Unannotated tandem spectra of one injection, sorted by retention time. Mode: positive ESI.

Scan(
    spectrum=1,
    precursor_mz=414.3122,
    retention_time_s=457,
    peaks=[(107.069, 100), (115.076, 7), (115.111, 14), (117.089, 22), (173.153, 11), (175.135, 11), (187.025, 25), (233.171, 14), (239.122, 9), (317.307, 67), (318.312, 35), (394.380, 8), (397.261, 16), (412.382, 8)]
)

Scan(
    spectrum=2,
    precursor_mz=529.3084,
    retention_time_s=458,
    peaks=[(142.939, 44), (149.136, 25), (191.186, 25), (211.129, 33), (218.114, 25), (239.176, 22), (416.719, 22), (441.227, 26), (453.336, 34), (479.833, 24), (485.251, 100), (486.254, 68), (488.260, 38), (513.350, 23)]
)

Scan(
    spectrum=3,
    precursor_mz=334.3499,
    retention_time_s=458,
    peaks=[(103.051, 13), (105.034, 12), (107.069, 13), (149.059, 100), (149.165, 13), (150.061, 20), (267.229, 14), (313.205, 12), (317.302, 13)]
)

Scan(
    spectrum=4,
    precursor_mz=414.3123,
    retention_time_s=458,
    peaks=[(107.070, 60), (115.076, 8), (115.111, 9), (117.091, 49), (166.126, 6), (173.156, 18), (175.132, 33), (176.139, 6), (187.026, 27), (233.175, 16), (239.126, 9), (291.216, 7), (317.305, 100), (318.306, 14)]
)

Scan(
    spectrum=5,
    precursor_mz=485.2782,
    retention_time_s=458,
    peaks=[(105.067, 35), (115.006, 34), (141.115, 35), (142.938, 50), (231.125, 55), (245.116, 34), (329.185, 34), (425.306, 34), (428.803, 47), (441.226, 100), (442.221, 42), (443.218, 50), (481.364, 37), (482.359, 73)]
)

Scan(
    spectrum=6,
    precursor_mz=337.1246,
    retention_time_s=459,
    peaks=[(239.233, 88), (257.240, 80), (304.700, 100), (319.315, 92), (331.226, 88), (335.243, 80)]
)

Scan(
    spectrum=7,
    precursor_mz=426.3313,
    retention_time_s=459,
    peaks=[(109.101, 42), (115.111, 58), (117.091, 51), (173.155, 100), (175.131, 47), (185.135, 59), (214.154, 53), (231.196, 35), (233.176, 47), (243.176, 36), (270.710, 28), (289.234, 30), (331.217, 31), (405.309, 29)]
)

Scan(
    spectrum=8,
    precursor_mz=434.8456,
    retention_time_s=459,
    peaks=[(115.113, 31), (117.096, 16), (173.153, 34), (214.157, 46), (232.135, 19), (243.174, 33), (272.197, 17), (283.263, 29), (339.286, 98), (355.262, 20), (419.243, 100), (420.248, 22), (424.834, 17), (426.304, 53)]
)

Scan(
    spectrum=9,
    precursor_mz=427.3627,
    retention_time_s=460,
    peaks=[(113.063, 25), (115.110, 22), (116.111, 27), (117.089, 26), (159.138, 27), (173.151, 100), (174.155, 60), (177.131, 26), (183.113, 26), (185.133, 28), (231.195, 59), (232.196, 24), (233.175, 42), (282.025, 25)]
)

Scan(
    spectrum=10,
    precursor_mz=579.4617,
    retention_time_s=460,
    peaks=[(102.066, 37), (134.084, 29), (220.138, 25), (227.125, 26), (309.266, 25), (338.118, 31), (339.728, 30), (373.263, 29), (441.322, 34), (479.773, 26), (570.906, 100), (571.421, 69), (573.888, 26), (574.395, 37)]
)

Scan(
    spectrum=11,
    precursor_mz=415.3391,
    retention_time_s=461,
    peaks=[(107.071, 49), (115.111, 20), (117.091, 46), (173.155, 40), (175.133, 60), (233.175, 35), (291.216, 34), (317.303, 100), (318.310, 50), (334.330, 40), (335.333, 19), (339.287, 31), (396.415, 23), (397.262, 51)]
)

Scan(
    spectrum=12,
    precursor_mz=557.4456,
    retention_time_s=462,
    peaks=[(102.066, 80), (174.902, 35), (223.067, 65), (225.047, 68), (227.158, 37), (241.086, 46), (251.188, 40), (303.142, 38), (320.193, 38), (373.096, 100), (549.916, 63), (551.367, 52), (555.290, 69), (555.469, 51)]
)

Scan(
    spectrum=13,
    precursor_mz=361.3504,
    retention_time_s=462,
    peaks=[(105.034, 37), (106.049, 7), (117.088, 8), (123.039, 8), (133.082, 9), (151.096, 25), (163.075, 100), (164.078, 21), (185.129, 7), (189.162, 7), (205.177, 9), (283.260, 8), (285.263, 7), (347.314, 5)]
)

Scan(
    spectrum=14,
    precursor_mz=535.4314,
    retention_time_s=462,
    peaks=[(102.070, 15), (133.085, 47), (162.990, 15), (177.111, 22), (194.887, 14), (199.137, 17), (232.126, 14), (493.182, 14), (526.888, 100), (527.387, 43), (527.896, 30), (529.367, 34), (529.863, 18), (530.381, 17)]
)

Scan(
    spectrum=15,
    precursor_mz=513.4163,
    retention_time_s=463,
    peaks=[(105.032, 11), (133.084, 15), (243.123, 11), (392.744, 16), (395.227, 10), (434.188, 13), (502.874, 16), (504.873, 100), (505.376, 65), (505.878, 33), (507.353, 38), (507.854, 31), (510.414, 14), (511.396, 16)]
)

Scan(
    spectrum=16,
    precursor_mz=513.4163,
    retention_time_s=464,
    peaks=[(133.084, 29), (177.090, 14), (181.977, 10), (366.271, 10), (496.860, 11), (502.874, 12), (503.374, 19), (504.871, 100), (505.375, 44), (505.874, 28), (506.373, 17), (507.353, 41), (507.849, 12), (511.382, 11)]
)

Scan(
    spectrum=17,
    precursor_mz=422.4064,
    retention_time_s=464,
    peaks=[(127.145, 8), (133.084, 15), (195.123, 100), (196.122, 14), (300.296, 13), (340.300, 8), (343.318, 12), (377.315, 9), (381.205, 12), (383.195, 8), (404.381, 8), (405.357, 94), (406.365, 14), (407.358, 9)]
)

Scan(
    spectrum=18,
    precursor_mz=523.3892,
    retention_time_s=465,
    peaks=[(163.111, 38), (179.116, 49), (183.213, 41), (267.184, 40), (309.275, 53), (310.281, 62), (448.345, 45), (484.383, 41), (485.246, 75), (507.430, 62), (520.467, 58), (521.213, 100), (521.433, 40), (521.494, 43)]
)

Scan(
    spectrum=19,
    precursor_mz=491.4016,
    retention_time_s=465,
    peaks=[(133.086, 23), (177.107, 9), (188.103, 7), (274.180, 7), (313.315, 9), (371.230, 7), (455.339, 7), (482.860, 100), (483.360, 77), (483.857, 20), (485.339, 40), (485.840, 17), (486.340, 11), (489.359, 9)]
)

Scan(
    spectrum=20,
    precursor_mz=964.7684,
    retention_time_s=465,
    peaks=[(113.055, 74), (117.092, 74), (133.085, 100), (190.013, 68), (232.132, 71), (295.070, 65), (311.304, 65), (339.014, 71), (463.671, 68), (529.260, 100), (895.665, 68), (947.683, 84), (948.691, 81), (962.673, 68)]
)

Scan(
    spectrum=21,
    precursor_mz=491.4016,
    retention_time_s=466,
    peaks=[(133.086, 17), (157.120, 20), (175.133, 18), (179.108, 17), (189.157, 19), (233.168, 26), (370.728, 22), (474.379, 21), (482.860, 100), (483.361, 61), (483.860, 32), (484.359, 16), (485.335, 53), (485.842, 53)]
)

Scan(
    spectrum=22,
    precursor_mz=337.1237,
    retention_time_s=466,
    peaks=[(107.070, 88), (173.009, 100), (179.084, 76), (182.092, 76), (185.015, 76), (198.184, 96), (249.047, 84), (296.184, 80)]
)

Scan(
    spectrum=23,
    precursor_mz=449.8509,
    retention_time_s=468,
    peaks=[(133.089, 25), (221.141, 22), (318.198, 15), (326.707, 18), (329.188, 18), (329.691, 14), (365.135, 17), (438.836, 31), (439.334, 25), (439.839, 15), (441.313, 100), (441.809, 38), (442.309, 15), (447.851, 15)]
)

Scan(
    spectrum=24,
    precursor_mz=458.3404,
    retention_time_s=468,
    peaks=[(133.087, 7), (142.121, 4), (151.096, 28), (173.158, 3), (227.173, 3), (299.296, 6), (361.332, 100), (362.335, 23), (363.334, 5), (378.358, 9), (379.357, 4), (383.312, 4), (441.305, 4), (456.235, 4)]
)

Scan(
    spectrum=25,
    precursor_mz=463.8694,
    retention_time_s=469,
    peaks=[(173.154, 4), (233.175, 5), (289.243, 4), (301.217, 7), (364.724, 3), (383.313, 100), (384.316, 37), (386.315, 4), (452.848, 10), (453.350, 6), (453.850, 5), (454.356, 4), (455.327, 14), (461.888, 4)]
)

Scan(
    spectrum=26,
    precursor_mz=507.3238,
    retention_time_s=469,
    peaks=[(111.074, 8), (131.106, 9), (133.085, 9), (137.099, 9), (141.113, 9), (197.130, 11), (337.112, 10), (373.725, 9), (383.313, 13), (427.336, 100), (428.344, 25), (429.341, 12), (463.268, 27), (467.351, 12)]
)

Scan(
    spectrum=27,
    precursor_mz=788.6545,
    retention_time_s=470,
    peaks=[(117.090, 16), (133.087, 31), (221.138, 29), (247.156, 12), (269.288, 12), (313.311, 32), (353.223, 18), (357.340, 15), (365.126, 13), (380.675, 13), (548.335, 13), (691.508, 12), (771.585, 100), (772.594, 30)]
)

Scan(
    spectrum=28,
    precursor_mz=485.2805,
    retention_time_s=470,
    peaks=[(136.113, 14), (142.939, 24), (144.076, 12), (171.124, 13), (177.110, 17), (195.122, 24), (196.124, 12), (253.121, 12), (275.077, 14), (283.727, 13), (286.843, 12), (333.179, 12), (383.317, 19), (483.372, 100)]
)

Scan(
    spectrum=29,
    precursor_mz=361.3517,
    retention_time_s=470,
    peaks=[(105.033, 26), (111.114, 8), (114.136, 7), (125.132, 7), (133.085, 8), (151.097, 20), (163.075, 100), (163.106, 8), (164.078, 12), (211.251, 8), (222.116, 8), (253.098, 7), (255.165, 9), (269.271, 8)]
)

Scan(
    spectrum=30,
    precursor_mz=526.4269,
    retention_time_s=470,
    peaks=[(102.064, 37), (144.076, 44), (339.286, 35), (485.246, 49), (486.261, 33), (494.406, 36), (517.883, 100), (518.382, 86), (520.357, 44), (520.861, 47), (523.360, 90), (524.369, 37), (524.416, 46), (524.453, 47)]
)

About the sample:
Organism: Homo sapiens
Mass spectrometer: maXis
Preparation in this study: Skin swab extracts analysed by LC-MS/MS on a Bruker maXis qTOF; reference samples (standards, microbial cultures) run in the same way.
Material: skin swab
Project: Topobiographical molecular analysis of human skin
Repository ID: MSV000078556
